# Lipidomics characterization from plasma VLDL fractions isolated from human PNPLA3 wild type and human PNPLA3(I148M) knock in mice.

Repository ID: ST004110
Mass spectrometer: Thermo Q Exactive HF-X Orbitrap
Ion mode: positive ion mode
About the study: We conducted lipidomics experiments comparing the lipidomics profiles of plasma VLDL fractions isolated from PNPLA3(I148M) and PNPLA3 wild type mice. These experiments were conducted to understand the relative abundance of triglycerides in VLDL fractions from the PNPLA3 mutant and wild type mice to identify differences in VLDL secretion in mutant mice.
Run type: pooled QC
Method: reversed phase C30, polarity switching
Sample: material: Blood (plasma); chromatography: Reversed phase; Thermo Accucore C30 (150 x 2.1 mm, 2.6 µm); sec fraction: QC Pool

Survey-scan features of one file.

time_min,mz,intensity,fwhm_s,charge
25.04,430.9132,4.4e5,4,-
25.04,288.9216,3.8e5,5,-
25.04,489.3139,2.3e5,7,2
25.04,230.1236,1.9e5,6,-
25.04,273.1668,1.9e5,10,-
25.04,294.9385,6.1e5,5,-
25.04,215.1251,4.4e5,8,-
25.05,284.9929,2.9e5,5,-
25.05,687.4319,2.0e5,7,2
25.05,261.1314,2.0e5,30,-
25.06,337.1041,6.4e5,8,1
25.06,233.0782,5.4e5,9,1
25.06,264.9280,2.7e5,5,-
25.06,411.0932,2.2e5,7,1
25.07,485.1121,2.1e5,7,1
25.08,252.1438,2.0e5,13,-
25.11,202.2276,3.3e5,12,1
25.16,604.3839,3.2e5,13,1
25.16,609.3393,2.4e5,16,1
25.18,235.9127,2.4e5,44,-
25.29,282.0296,1.9e5,14,-
25.32,296.0453,4.3e5,13,-
26.28,296.0452,2.5e5,8,1
27.78,296.0451,2.5e5,10,-
